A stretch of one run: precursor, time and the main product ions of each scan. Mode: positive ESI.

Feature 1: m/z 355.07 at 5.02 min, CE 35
| m/z | rel. int. |
|---|---|
| 267.01 | 100 |
| 269.03 | 2 |
| 284.92 | 18 |
| 336.88 | 2 |
| 339.12 | 5 |

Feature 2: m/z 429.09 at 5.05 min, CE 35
| m/z | rel. int. |
|---|---|
| 209.00 | 2 |
| 315.01 | 1 |
| 318.94 | 6 |
| 334.93 | 2 |
| 341.06 | 100 |
| 357.76 | 2 |
| 358.62 | 12 |
| 410.89 | 6 |

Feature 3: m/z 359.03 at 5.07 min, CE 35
| m/z | rel. int. |
|---|---|
| 268.04 | 9 |
| 269.01 | 21 |
| 269.96 | 27 |
| 270.93 | 11 |
| 287.89 | 4 |
| 327.06 | 9 |
| 341.03 | 100 |
| 342.19 | 4 |
| 343.15 | 4 |
| 358.94 | 10 |

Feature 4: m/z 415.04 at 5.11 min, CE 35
| m/z | rel. int. |
|---|---|
| 327.00 | 100 |
| 344.09 | 1 |
| 344.75 | 13 |
| 396.84 | 11 |
| 397.87 | 1 |
| 399.07 | 5 |

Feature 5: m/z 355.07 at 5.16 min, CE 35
| m/z | rel. int. |
|---|---|
| 267.01 | 100 |
| 268.90 | 2 |
| 284.42 | 2 |
| 285.06 | 15 |
| 337.03 | 2 |
| 339.08 | 4 |

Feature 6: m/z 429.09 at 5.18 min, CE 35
| m/z | rel. int. |
|---|---|
| 208.89 | 2 |
| 318.97 | 7 |
| 341.08 | 100 |
| 357.66 | 2 |
| 358.66 | 12 |
| 410.91 | 5 |

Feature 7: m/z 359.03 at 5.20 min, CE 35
| m/z | rel. int. |
|---|---|
| 267.96 | 8 |
| 269.06 | 18 |
| 270.05 | 23 |
| 271.08 | 8 |
| 287.96 | 4 |
| 327.09 | 6 |
| 340.43 | 7 |
| 341.07 | 100 |
| 342.09 | 4 |
| 343.04 | 5 |

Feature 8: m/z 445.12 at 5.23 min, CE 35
| m/z | rel. int. |
|---|---|
| 297.20 | 1 |
| 341.13 | 20 |
| 358.57 | 2 |
| 409.07 | 1 |
| 424.98 | 2 |
| 426.30 | 1 |
| 427.01 | 10 |
| 429.04 | 100 |
| 444.90 | 2 |

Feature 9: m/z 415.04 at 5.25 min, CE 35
| m/z | rel. int. |
|---|---|
| 327.03 | 100 |
| 344.13 | 2 |
| 344.80 | 13 |
| 379.14 | 1 |
| 396.90 | 8 |
| 399.10 | 5 |
| 414.73 | 2 |

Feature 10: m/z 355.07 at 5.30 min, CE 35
| m/z | rel. int. |
|---|---|
| 267.02 | 100 |
| 268.90 | 2 |
| 284.91 | 16 |
| 336.86 | 3 |
| 339.07 | 5 |

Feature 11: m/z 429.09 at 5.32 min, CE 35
| m/z | rel. int. |
|---|---|
| 208.99 | 1 |
| 318.92 | 6 |
| 325.08 | 1 |
| 341.09 | 100 |
| 357.04 | 1 |
| 358.19 | 7 |
| 358.89 | 6 |
| 410.89 | 4 |

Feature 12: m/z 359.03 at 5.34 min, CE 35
| m/z | rel. int. |
|---|---|
| 268.24 | 7 |
| 269.13 | 14 |
| 270.06 | 24 |
| 271.11 | 10 |
| 287.16 | 3 |
| 312.98 | 3 |
| 315.08 | 4 |
| 327.14 | 9 |
| 341.08 | 100 |
| 358.79 | 7 |

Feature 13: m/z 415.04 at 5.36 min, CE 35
| m/z | rel. int. |
|---|---|
| 326.96 | 100 |
| 344.04 | 1 |
| 344.73 | 12 |
| 396.86 | 9 |
| 399.15 | 5 |
| 414.82 | 1 |

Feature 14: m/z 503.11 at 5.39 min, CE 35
| m/z | rel. int. |
|---|---|
| 221.18 | 6 |
| 264.97 | 3 |
| 281.04 | 100 |
| 297.64 | 2 |
| 298.24 | 3 |
| 298.95 | 7 |
| 341.12 | 11 |
| 415.18 | 27 |
| 443.02 | 2 |
| 484.79 | 10 |

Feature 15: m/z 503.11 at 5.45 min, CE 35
| m/z | rel. int. |
|---|---|
| 221.16 | 7 |
| 265.05 | 6 |
| 281.03 | 100 |
| 298.07 | 2 |
| 298.81 | 10 |
| 341.18 | 10 |
| 415.18 | 27 |
| 466.81 | 4 |
| 484.14 | 3 |
| 484.83 | 3 |

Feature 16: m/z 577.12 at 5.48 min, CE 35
| m/z | rel. int. |
|---|---|
| 221.18 | 53 |
| 281.04 | 100 |
| 355.07 | 88 |
| 401.06 | 16 |
| 415.12 | 78 |
| 489.15 | 36 |
| 530.78 | 16 |
| 540.79 | 24 |
| 558.53 | 27 |
| 559.35 | 24 |

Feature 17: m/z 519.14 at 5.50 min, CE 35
| m/z | rel. int. |
|---|---|
| 220.86 | 5 |
| 281.15 | 100 |
| 415.21 | 7 |
| 473.03 | 12 |
| 483.08 | 8 |
| 500.25 | 14 |
| 501.08 | 39 |
| 502.91 | 56 |
| 504.10 | 5 |
| 518.83 | 4 |

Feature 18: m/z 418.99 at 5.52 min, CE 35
| m/z | rel. int. |
|---|---|
| 328.22 | 8 |
| 329.11 | 15 |
| 329.98 | 16 |
| 331.01 | 8 |
| 375.10 | 6 |
| 400.40 | 9 |
| 401.08 | 100 |
| 402.40 | 4 |
| 403.13 | 21 |
| 418.85 | 7 |

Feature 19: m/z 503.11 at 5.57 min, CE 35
| m/z | rel. int. |
|---|---|
| 221.14 | 6 |
| 265.26 | 2 |
| 281.05 | 100 |
| 298.73 | 9 |
| 327.01 | 2 |
| 341.16 | 11 |
| 358.61 | 4 |
| 415.17 | 30 |
| 456.91 | 2 |
| 484.92 | 9 |

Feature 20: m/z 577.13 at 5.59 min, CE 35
| m/z | rel. int. |
|---|---|
| 221.10 | 87 |
| 221.72 | 11 |
| 281.10 | 88 |
| 355.11 | 100 |
| 400.96 | 26 |
| 415.06 | 44 |
| 489.03 | 33 |
| 530.92 | 18 |
| 558.92 | 70 |
| 577.12 | 13 |

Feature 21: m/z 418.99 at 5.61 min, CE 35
| m/z | rel. int. |
|---|---|
| 328.04 | 5 |
| 329.24 | 16 |
| 330.11 | 29 |
| 331.02 | 8 |
| 347.86 | 7 |
| 372.97 | 5 |
| 382.78 | 2 |
| 398.94 | 3 |
| 400.99 | 100 |
| 403.14 | 17 |

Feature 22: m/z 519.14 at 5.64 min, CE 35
| m/z | rel. int. |
|---|---|
| 221.06 | 11 |
| 281.10 | 100 |
| 299.01 | 9 |
| 414.97 | 6 |
| 423.16 | 8 |
| 473.13 | 10 |
| 482.98 | 14 |
| 500.93 | 50 |
| 501.87 | 7 |
| 502.98 | 63 |

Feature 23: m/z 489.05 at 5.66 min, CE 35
| m/z | rel. int. |
|---|---|
| 401.05 | 100 |
| 418.22 | 3 |
| 431.37 | 1 |
| 442.41 | 1 |
| 443.05 | 3 |
| 453.05 | 1 |
| 470.20 | 2 |
| 471.02 | 12 |
| 474.72 | 1 |
| 488.84 | 1 |

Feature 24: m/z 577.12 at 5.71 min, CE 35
| m/z | rel. int. |
|---|---|
| 220.71 | 20 |
| 221.34 | 84 |
| 266.90 | 30 |
| 281.04 | 96 |
| 354.98 | 100 |
| 415.11 | 65 |
| 489.07 | 71 |
| 541.15 | 26 |
| 558.25 | 18 |
| 558.99 | 61 |

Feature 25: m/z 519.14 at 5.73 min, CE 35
| m/z | rel. int. |
|---|---|
| 281.16 | 100 |
| 298.73 | 15 |
| 360.96 | 5 |
| 415.17 | 13 |
| 473.10 | 8 |
| 482.80 | 7 |
| 500.30 | 6 |
| 500.96 | 49 |
| 503.19 | 48 |
| 519.32 | 8 |

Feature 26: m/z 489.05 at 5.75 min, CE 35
| m/z | rel. int. |
|---|---|
| 401.11 | 100 |
| 415.19 | 1 |
| 416.99 | 1 |
| 417.94 | 2 |
| 442.94 | 3 |
| 453.11 | 2 |
| 460.72 | 1 |
| 470.29 | 5 |
| 470.97 | 13 |
| 488.80 | 2 |

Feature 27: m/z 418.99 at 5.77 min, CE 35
| m/z | rel. int. |
|---|---|
| 328.11 | 6 |
| 329.03 | 9 |
| 330.05 | 29 |
| 331.06 | 10 |
| 347.88 | 3 |
| 373.09 | 6 |
| 390.96 | 3 |
| 400.99 | 100 |
| 402.05 | 5 |
| 403.11 | 21 |

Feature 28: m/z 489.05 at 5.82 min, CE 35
| m/z | rel. int. |
|---|---|
| 401.07 | 100 |
| 416.16 | 2 |
| 418.26 | 3 |
| 442.92 | 4 |
| 452.85 | 2 |
| 470.81 | 14 |
| 471.96 | 2 |

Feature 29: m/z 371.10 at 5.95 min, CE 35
| m/z | rel. int. |
|---|---|
| 128.94 | 3 |
| 147.04 | 3 |
| 240.96 | 1 |
| 259.00 | 3 |
| 280.98 | 2 |
| 282.04 | 4 |
| 283.14 | 3 |
| 352.92 | 12 |
| 355.08 | 100 |
| 370.80 | 1 |

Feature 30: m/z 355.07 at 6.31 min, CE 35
| m/z | rel. int. |
|---|---|
| 267.00 | 100 |
| 269.01 | 2 |
| 284.95 | 18 |
| 336.98 | 2 |
| 339.15 | 5 |

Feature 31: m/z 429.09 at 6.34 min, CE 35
| m/z | rel. int. |
|---|---|
| 208.94 | 1 |
| 319.01 | 6 |
| 341.05 | 100 |
| 357.25 | 1 |
| 358.11 | 3 |
| 358.74 | 8 |
| 411.01 | 4 |

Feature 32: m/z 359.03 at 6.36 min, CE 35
| m/z | rel. int. |
|---|---|
| 268.12 | 8 |
| 269.04 | 19 |
| 269.98 | 27 |
| 271.02 | 11 |
| 288.01 | 5 |
| 327.10 | 11 |
| 341.03 | 100 |
| 342.01 | 5 |
| 342.97 | 5 |
| 358.99 | 4 |

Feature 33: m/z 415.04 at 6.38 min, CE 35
| m/z | rel. int. |
|---|---|
| 327.01 | 100 |
| 344.24 | 2 |
| 344.90 | 10 |
| 369.07 | 1 |
| 396.94 | 8 |
| 399.02 | 5 |
| 414.87 | 1 |

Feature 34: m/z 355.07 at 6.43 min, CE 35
| m/z | rel. int. |
|---|---|
| 267.07 | 100 |
| 269.00 | 2 |
| 284.92 | 17 |
| 336.91 | 2 |
| 339.18 | 4 |

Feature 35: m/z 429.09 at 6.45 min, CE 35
| m/z | rel. int. |
|---|---|
| 208.86 | 2 |
| 318.97 | 6 |
| 341.05 | 100 |
| 357.86 | 3 |
| 358.64 | 11 |
| 410.87 | 4 |

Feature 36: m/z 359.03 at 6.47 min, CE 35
| m/z | rel. int. |
|---|---|
| 268.02 | 6 |
| 269.08 | 19 |
| 270.07 | 23 |
| 271.06 | 12 |
| 287.11 | 4 |
| 327.00 | 13 |
| 341.02 | 100 |
| 342.11 | 3 |
| 343.16 | 4 |
| 359.02 | 6 |

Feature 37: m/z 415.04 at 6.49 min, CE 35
| m/z | rel. int. |
|---|---|
| 327.06 | 100 |
| 344.82 | 13 |
| 396.95 | 9 |
| 399.12 | 5 |

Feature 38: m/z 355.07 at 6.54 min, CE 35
| m/z | rel. int. |
|---|---|
| 267.04 | 100 |
| 269.10 | 2 |
| 284.45 | 3 |
| 285.09 | 15 |
| 336.88 | 3 |
| 339.13 | 5 |

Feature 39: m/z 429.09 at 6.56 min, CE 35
| m/z | rel. int. |
|---|---|
| 209.01 | 2 |
| 318.90 | 7 |
| 341.08 | 100 |
| 357.89 | 4 |
| 358.70 | 10 |
| 410.96 | 4 |

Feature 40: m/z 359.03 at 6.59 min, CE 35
| m/z | rel. int. |
|---|---|
| 268.08 | 8 |
| 269.00 | 15 |
| 270.02 | 27 |
| 271.05 | 10 |
| 286.91 | 5 |
| 327.06 | 11 |
| 341.03 | 100 |
| 342.22 | 7 |
| 343.05 | 6 |
| 358.95 | 7 |

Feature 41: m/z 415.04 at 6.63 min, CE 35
| m/z | rel. int. |
|---|---|
| 326.96 | 100 |
| 344.15 | 3 |
| 344.87 | 12 |
| 396.33 | 1 |
| 397.01 | 5 |
| 398.44 | 2 |
| 399.22 | 3 |

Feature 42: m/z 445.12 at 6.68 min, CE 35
| m/z | rel. int. |
|---|---|
| 341.03 | 19 |
| 357.26 | 1 |
| 358.53 | 3 |
| 427.01 | 3 |
| 429.14 | 100 |

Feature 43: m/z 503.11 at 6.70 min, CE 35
| m/z | rel. int. |
|---|---|
| 221.14 | 6 |
| 265.20 | 3 |
| 281.04 | 100 |
| 298.22 | 4 |
| 299.00 | 6 |
| 326.98 | 2 |
| 341.07 | 12 |
| 414.62 | 2 |
| 415.24 | 31 |
| 485.17 | 2 |

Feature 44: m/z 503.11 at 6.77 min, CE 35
| m/z | rel. int. |
|---|---|
| 221.11 | 7 |
| 265.13 | 4 |
| 281.07 | 100 |
| 298.12 | 4 |
| 298.92 | 8 |
| 327.09 | 1 |
| 341.12 | 12 |
| 415.19 | 29 |
| 484.91 | 2 |
| 503.05 | 1 |

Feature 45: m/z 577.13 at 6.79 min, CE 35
| m/z | rel. int. |
|---|---|
| 221.02 | 62 |
| 249.23 | 10 |
| 266.96 | 10 |
| 280.52 | 6 |
| 281.22 | 67 |
| 285.10 | 8 |
| 355.11 | 100 |
| 415.12 | 43 |
| 489.16 | 18 |
| 524.50 | 7 |

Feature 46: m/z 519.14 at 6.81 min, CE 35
| m/z | rel. int. |
|---|---|
| 220.98 | 6 |
| 249.02 | 2 |
| 264.94 | 4 |
| 281.14 | 100 |
| 297.81 | 4 |
| 298.95 | 14 |
| 415.11 | 4 |
| 441.18 | 2 |
| 500.37 | 6 |
| 503.06 | 42 |

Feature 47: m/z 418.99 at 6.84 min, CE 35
| m/z | rel. int. |
|---|---|
| 327.93 | 7 |
| 329.00 | 20 |
| 330.08 | 28 |
| 331.08 | 10 |
| 345.96 | 2 |
| 347.62 | 4 |
| 348.88 | 2 |
| 400.98 | 100 |
| 402.31 | 9 |
| 403.19 | 29 |

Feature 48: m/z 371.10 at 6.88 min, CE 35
| m/z | rel. int. |
|---|---|
| 128.95 | 2 |
| 147.03 | 3 |
| 259.17 | 2 |
| 281.14 | 2 |
| 282.17 | 4 |
| 283.12 | 3 |
| 355.19 | 100 |

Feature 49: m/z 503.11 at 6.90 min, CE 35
| m/z | rel. int. |
|---|---|
| 221.12 | 8 |
| 265.09 | 3 |
| 281.05 | 100 |
| 298.61 | 10 |
| 341.13 | 12 |
| 358.21 | 1 |
| 415.11 | 28 |
| 485.36 | 1 |

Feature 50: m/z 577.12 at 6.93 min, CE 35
| m/z | rel. int. |
|---|---|
| 221.11 | 98 |
| 249.10 | 17 |
| 266.94 | 32 |
| 280.97 | 48 |
| 298.64 | 13 |
| 355.13 | 100 |
| 401.05 | 13 |
| 414.52 | 13 |
| 415.16 | 47 |
| 489.08 | 39 |

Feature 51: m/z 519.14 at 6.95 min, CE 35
| m/z | rel. int. |
|---|---|
| 221.03 | 5 |
| 281.03 | 100 |
| 296.12 | 3 |
| 297.82 | 4 |
| 298.62 | 4 |
| 341.23 | 3 |
| 415.22 | 6 |
| 501.07 | 3 |
| 502.59 | 25 |
| 503.25 | 40 |

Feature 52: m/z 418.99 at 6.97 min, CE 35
| m/z | rel. int. |
|---|---|
| 327.82 | 16 |
| 329.00 | 21 |
| 329.96 | 33 |
| 331.01 | 12 |
| 346.95 | 3 |
| 347.66 | 6 |
| 372.08 | 2 |
| 401.14 | 100 |
| 402.46 | 5 |
| 403.15 | 32 |

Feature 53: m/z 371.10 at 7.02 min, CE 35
| m/z | rel. int. |
|---|---|
| 129.07 | 3 |
| 146.97 | 3 |
| 259.14 | 2 |
| 281.19 | 2 |
| 282.18 | 4 |
| 283.03 | 3 |
| 355.06 | 100 |

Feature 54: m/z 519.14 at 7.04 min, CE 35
| m/z | rel. int. |
|---|---|
| 221.30 | 2 |
| 281.16 | 100 |
| 295.28 | 2 |
| 297.15 | 2 |
| 298.65 | 17 |
| 341.15 | 3 |
| 355.13 | 2 |
| 391.09 | 2 |
| 415.05 | 6 |
| 502.98 | 63 |

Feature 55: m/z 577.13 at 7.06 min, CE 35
| m/z | rel. int. |
|---|---|
| 221.05 | 76 |
| 249.04 | 17 |
| 265.08 | 13 |
| 267.10 | 43 |
| 281.16 | 69 |
| 327.00 | 9 |
| 355.20 | 100 |
| 401.35 | 22 |
| 415.11 | 38 |
| 489.02 | 35 |

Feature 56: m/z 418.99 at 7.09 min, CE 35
| m/z | rel. int. |
|---|---|
| 235.08 | 2 |
| 328.13 | 7 |
| 329.03 | 20 |
| 330.07 | 30 |
| 330.96 | 14 |
| 347.94 | 6 |
| 400.09 | 3 |
| 401.12 | 100 |
| 402.49 | 5 |
| 403.11 | 37 |

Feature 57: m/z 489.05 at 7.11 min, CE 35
| m/z | rel. int. |
|---|---|
| 401.03 | 100 |
| 418.15 | 3 |

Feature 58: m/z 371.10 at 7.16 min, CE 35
| m/z | rel. int. |
|---|---|
| 129.00 | 2 |
| 147.02 | 3 |
| 258.65 | 1 |
| 259.33 | 1 |
| 266.96 | 1 |
| 281.11 | 1 |
| 282.10 | 3 |
| 283.02 | 3 |
| 355.14 | 100 |

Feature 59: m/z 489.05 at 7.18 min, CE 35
| m/z | rel. int. |
|---|---|
| 401.17 | 100 |
| 407.06 | 1 |
| 413.65 | 1 |
| 417.03 | 1 |
| 418.01 | 2 |
| 418.70 | 3 |
| 451.11 | 2 |
| 453.12 | 2 |
| 470.28 | 1 |
| 470.97 | 5 |

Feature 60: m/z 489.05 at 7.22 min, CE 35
| m/z | rel. int. |
|---|---|
| 401.15 | 100 |
| 418.15 | 2 |
| 418.76 | 1 |
| 470.79 | 5 |

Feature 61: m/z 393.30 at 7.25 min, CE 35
| m/z | rel. int. |
|---|---|
| 134.12 | 31 |
| 250.96 | 14 |
| 281.13 | 39 |
| 293.50 | 19 |
| 322.50 | 14 |
| 357.06 | 39 |
| 373.17 | 14 |
| 374.14 | 16 |
| 375.07 | 100 |
| 376.11 | 13 |

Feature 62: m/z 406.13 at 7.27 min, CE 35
| m/z | rel. int. |
|---|---|
| 203.01 | 41 |
| 226.17 | 59 |
| 228.08 | 6 |
| 244.08 | 52 |
| 316.37 | 10 |
| 346.14 | 14 |
| 387.14 | 31 |
| 388.17 | 100 |
| 389.08 | 8 |
| 390.11 | 7 |

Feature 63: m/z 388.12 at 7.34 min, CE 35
| m/z | rel. int. |
|---|---|
| 203.05 | 35 |
| 208.14 | 38 |
| 226.14 | 92 |
| 322.11 | 13 |
| 324.84 | 15 |
| 328.25 | 13 |
| 344.04 | 14 |
| 369.95 | 100 |
| 371.08 | 13 |
| 387.88 | 14 |

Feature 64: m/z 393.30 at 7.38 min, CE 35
| m/z | rel. int. |
|---|---|
| 134.08 | 45 |
| 168.33 | 20 |
| 281.13 | 93 |
| 308.95 | 27 |
| 322.96 | 67 |
| 352.22 | 23 |
| 357.10 | 42 |
| 374.93 | 100 |
| 376.02 | 50 |
| 393.03 | 27 |

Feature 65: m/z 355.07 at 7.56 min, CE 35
| m/z | rel. int. |
|---|---|
| 267.01 | 100 |
| 269.09 | 2 |
| 284.94 | 17 |
| 339.07 | 5 |

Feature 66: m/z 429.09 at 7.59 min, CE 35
| m/z | rel. int. |
|---|---|
| 208.97 | 1 |
| 318.96 | 6 |
| 341.12 | 100 |
| 357.72 | 1 |
| 358.67 | 12 |
| 410.74 | 3 |

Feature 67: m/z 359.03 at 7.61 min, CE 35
| m/z | rel. int. |
|---|---|
| 268.13 | 9 |
| 269.09 | 19 |
| 270.02 | 27 |
| 271.03 | 10 |
| 287.13 | 5 |
| 287.88 | 5 |
| 327.03 | 12 |
| 341.07 | 100 |
| 342.17 | 3 |
| 342.97 | 6 |

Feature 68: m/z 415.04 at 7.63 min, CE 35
| m/z | rel. int. |
|---|---|
| 300.89 | 2 |
| 326.97 | 100 |
| 344.20 | 2 |
| 344.85 | 10 |
| 397.10 | 2 |
| 399.14 | 5 |

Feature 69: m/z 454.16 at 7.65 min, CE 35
| m/z | rel. int. |
|---|---|
| 318.16 | 62 |
| 340.04 | 89 |
| 359.72 | 27 |
| 360.82 | 34 |
| 393.22 | 28 |
| 410.25 | 30 |
| 420.11 | 31 |
| 435.36 | 60 |
| 436.20 | 100 |
| 437.18 | 38 |

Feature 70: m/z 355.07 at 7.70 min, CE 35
| m/z | rel. int. |
|---|---|
| 267.05 | 100 |
| 269.14 | 2 |
| 284.48 | 3 |
| 285.10 | 14 |
| 339.07 | 4 |

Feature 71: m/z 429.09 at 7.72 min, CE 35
| m/z | rel. int. |
|---|---|
| 208.92 | 2 |
| 315.12 | 2 |
| 318.95 | 6 |
| 341.17 | 100 |
| 358.18 | 8 |
| 358.90 | 7 |
| 410.96 | 1 |

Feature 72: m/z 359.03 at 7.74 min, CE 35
| m/z | rel. int. |
|---|---|
| 268.18 | 12 |
| 269.12 | 19 |
| 270.05 | 24 |
| 271.07 | 11 |
| 287.16 | 4 |
| 288.07 | 5 |
| 327.08 | 10 |
| 341.06 | 100 |
| 343.17 | 3 |
| 358.97 | 5 |

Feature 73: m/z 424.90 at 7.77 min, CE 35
| m/z | rel. int. |
|---|---|
| 158.99 | 100 |
| 269.12 | 3 |
| 310.05 | 3 |
| 310.98 | 4 |
| 331.01 | 13 |
| 390.21 | 2 |
| 406.37 | 7 |
| 407.07 | 16 |
| 408.09 | 12 |
| 424.82 | 2 |

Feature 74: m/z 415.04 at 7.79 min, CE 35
| m/z | rel. int. |
|---|---|
| 300.99 | 2 |
| 321.05 | 1 |
| 327.10 | 100 |
| 344.31 | 3 |
| 344.96 | 11 |
| 396.60 | 1 |
| 398.97 | 6 |

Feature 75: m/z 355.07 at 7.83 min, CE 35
| m/z | rel. int. |
|---|---|
| 267.01 | 100 |
| 269.02 | 2 |
| 284.88 | 17 |
| 339.16 | 5 |

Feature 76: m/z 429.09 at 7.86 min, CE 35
| m/z | rel. int. |
|---|---|
| 209.02 | 1 |
| 319.04 | 6 |
| 341.06 | 100 |
| 357.09 | 2 |
| 358.03 | 4 |
| 358.85 | 7 |

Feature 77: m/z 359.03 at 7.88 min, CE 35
| m/z | rel. int. |
|---|---|
| 267.44 | 3 |
| 268.09 | 11 |
| 268.99 | 18 |
| 270.10 | 30 |
| 271.14 | 6 |
| 287.06 | 5 |
| 288.15 | 4 |
| 326.97 | 10 |
| 341.01 | 100 |
| 342.19 | 6 |

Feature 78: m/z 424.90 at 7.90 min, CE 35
| m/z | rel. int. |
|---|---|
| 159.05 | 100 |
| 254.58 | 2 |
| 269.25 | 1 |
| 288.98 | 2 |
| 311.02 | 3 |
| 330.87 | 9 |
| 406.24 | 2 |
| 407.13 | 16 |
| 408.30 | 6 |
| 424.86 | 1 |

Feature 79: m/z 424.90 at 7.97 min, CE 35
| m/z | rel. int. |
|---|---|
| 158.91 | 100 |
| 310.03 | 3 |
| 311.03 | 8 |
| 330.91 | 12 |
| 348.25 | 2 |
| 364.15 | 3 |
| 365.21 | 4 |
| 406.44 | 5 |
| 407.22 | 16 |
| 408.15 | 12 |

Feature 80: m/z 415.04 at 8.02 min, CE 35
| m/z | rel. int. |
|---|---|
| 301.05 | 1 |
| 326.99 | 100 |
| 344.74 | 11 |
| 397.34 | 2 |
| 399.16 | 5 |

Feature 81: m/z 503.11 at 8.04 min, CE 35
| m/z | rel. int. |
|---|---|
| 221.05 | 10 |
| 265.03 | 2 |
| 281.09 | 100 |
| 298.20 | 2 |
| 298.84 | 8 |
| 341.15 | 13 |
| 389.08 | 3 |
| 408.95 | 1 |
| 415.20 | 26 |
| 485.06 | 3 |

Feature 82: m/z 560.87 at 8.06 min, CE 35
| m/z | rel. int. |
|---|---|
| 158.98 | 82 |
| 381.50 | 33 |
| 424.98 | 56 |
| 446.18 | 37 |
| 446.99 | 67 |
| 467.14 | 100 |
| 542.21 | 44 |
| 542.95 | 33 |
| 544.05 | 36 |
| 560.97 | 32 |

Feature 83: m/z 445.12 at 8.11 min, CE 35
| m/z | rel. int. |
|---|---|
| 330.96 | 1 |
| 340.96 | 21 |
| 358.28 | 1 |
| 426.73 | 2 |
| 429.14 | 100 |

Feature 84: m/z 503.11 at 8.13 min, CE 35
| m/z | rel. int. |
|---|---|
| 221.10 | 8 |
| 265.09 | 4 |
| 281.13 | 100 |
| 297.66 | 2 |
| 298.51 | 8 |
| 327.14 | 1 |
| 341.02 | 12 |
| 388.82 | 2 |
| 415.09 | 31 |
| 484.91 | 2 |

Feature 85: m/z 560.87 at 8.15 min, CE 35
| m/z | rel. int. |
|---|---|
| 159.00 | 57 |
| 424.05 | 28 |
| 425.06 | 82 |
| 446.10 | 33 |
| 446.98 | 100 |
| 466.82 | 91 |
| 503.92 | 10 |
| 514.46 | 10 |
| 542.89 | 27 |
| 543.64 | 13 |

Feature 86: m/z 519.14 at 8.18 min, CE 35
| m/z | rel. int. |
|---|---|
| 221.03 | 9 |
| 281.10 | 100 |
| 405.00 | 16 |
| 415.23 | 7 |
| 424.19 | 6 |
| 425.20 | 6 |
| 500.53 | 6 |
| 501.23 | 9 |
| 503.01 | 60 |
| 519.12 | 5 |

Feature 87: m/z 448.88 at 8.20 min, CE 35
| m/z | rel. int. |
|---|---|
| 158.79 | 9 |
| 280.80 | 9 |
| 334.11 | 13 |
| 335.08 | 25 |
| 344.15 | 11 |
| 354.98 | 13 |
| 430.26 | 22 |
| 431.21 | 30 |
| 432.16 | 100 |
| 433.25 | 9 |

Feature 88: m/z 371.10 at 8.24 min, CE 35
| m/z | rel. int. |
|---|---|
| 128.99 | 3 |
| 146.88 | 2 |
| 258.60 | 1 |
| 259.25 | 2 |
| 267.11 | 1 |
| 281.11 | 2 |
| 282.17 | 3 |
| 283.17 | 3 |
| 353.23 | 1 |
| 355.08 | 100 |

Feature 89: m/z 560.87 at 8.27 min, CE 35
| m/z | rel. int. |
|---|---|
| 158.88 | 39 |
| 424.03 | 13 |
| 424.99 | 92 |
| 447.08 | 39 |
| 466.92 | 61 |
| 498.14 | 17 |
| 514.86 | 22 |
| 542.08 | 32 |
| 542.96 | 100 |
| 543.78 | 24 |

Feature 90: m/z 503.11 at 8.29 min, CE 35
| m/z | rel. int. |
|---|---|
| 221.17 | 6 |
| 265.03 | 3 |
| 281.11 | 100 |
| 297.84 | 2 |
| 298.71 | 10 |
| 341.01 | 10 |
| 388.82 | 1 |
| 409.07 | 3 |
| 415.17 | 26 |
| 485.03 | 3 |

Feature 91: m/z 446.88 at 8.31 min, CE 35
| m/z | rel. int. |
|---|---|
| 280.91 | 24 |
| 334.85 | 18 |
| 343.17 | 6 |
| 344.06 | 13 |
| 355.21 | 7 |
| 361.47 | 6 |
| 430.25 | 16 |
| 431.10 | 26 |
| 432.13 | 100 |
| 433.23 | 11 |

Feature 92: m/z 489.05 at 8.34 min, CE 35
| m/z | rel. int. |
|---|---|
| 352.61 | 1 |
| 374.55 | 1 |
| 375.23 | 3 |
| 395.10 | 1 |
| 401.14 | 100 |
| 418.21 | 2 |
| 471.02 | 3 |

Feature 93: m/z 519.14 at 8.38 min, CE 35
| m/z | rel. int. |
|---|---|
| 281.13 | 100 |
| 298.56 | 9 |
| 383.00 | 7 |
| 405.25 | 6 |
| 415.08 | 5 |
| 425.05 | 7 |
| 500.70 | 9 |
| 501.82 | 12 |
| 503.01 | 48 |
| 519.03 | 4 |

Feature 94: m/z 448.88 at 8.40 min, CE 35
| m/z | rel. int. |
|---|---|
| 280.69 | 9 |
| 332.93 | 8 |
| 334.52 | 14 |
| 335.28 | 8 |
| 344.13 | 10 |
| 354.93 | 15 |
| 429.99 | 15 |
| 431.09 | 23 |
| 432.18 | 100 |
| 433.22 | 22 |

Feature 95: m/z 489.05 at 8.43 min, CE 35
| m/z | rel. int. |
|---|---|
| 353.02 | 1 |
| 374.84 | 2 |
| 394.88 | 2 |
| 401.06 | 100 |
| 418.04 | 2 |
| 418.84 | 3 |
| 470.87 | 4 |

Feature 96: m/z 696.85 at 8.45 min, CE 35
| m/z | rel. int. |
|---|---|
| 405.42 | 2 |
| 406.60 | 3 |
| 560.90 | 100 |
| 582.04 | 3 |
| 582.71 | 5 |
| 583.33 | 2 |
| 608.29 | 2 |
| 609.24 | 2 |
| 678.59 | 4 |
| 679.45 | 2 |

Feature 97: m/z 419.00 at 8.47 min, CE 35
| m/z | rel. int. |
|---|---|
| 324.51 | 10 |
| 325.11 | 35 |
| 328.09 | 8 |
| 328.98 | 17 |
| 329.99 | 33 |
| 331.09 | 13 |
| 347.14 | 8 |
| 400.97 | 100 |
| 402.03 | 6 |
| 403.14 | 41 |

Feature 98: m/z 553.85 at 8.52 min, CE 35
| m/z | rel. int. |
|---|---|
| 420.07 | 7 |
| 423.59 | 6 |
| 424.95 | 100 |
| 436.25 | 6 |
| 441.03 | 31 |
| 442.00 | 25 |
| 460.87 | 7 |
| 537.49 | 40 |
| 538.18 | 8 |
| 539.25 | 10 |

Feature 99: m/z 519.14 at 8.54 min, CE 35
| m/z | rel. int. |
|---|---|
| 265.09 | 5 |
| 281.12 | 100 |
| 405.04 | 8 |
| 415.01 | 6 |
| 460.07 | 5 |
| 500.17 | 5 |
| 501.04 | 16 |
| 502.15 | 6 |
| 503.15 | 38 |
| 518.76 | 6 |

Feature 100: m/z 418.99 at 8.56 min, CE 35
| m/z | rel. int. |
|---|---|
| 304.97 | 19 |
| 324.91 | 53 |
| 327.95 | 11 |
| 328.93 | 21 |
| 329.94 | 40 |
| 331.08 | 19 |
| 400.35 | 17 |
| 401.08 | 100 |
| 402.26 | 9 |
| 403.09 | 36 |

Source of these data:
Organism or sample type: Homo sapiens
MS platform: Thermo LTQ XL
Method: gel loaded with 2ug_Protein
Treatment: exercise on treadmill
Fraction: gel slice J
Material: sweat
Run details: chromatography: Reversed phase; Easy-Spray PepMap 50µm x 150µm, 100Å, 2µm
Project: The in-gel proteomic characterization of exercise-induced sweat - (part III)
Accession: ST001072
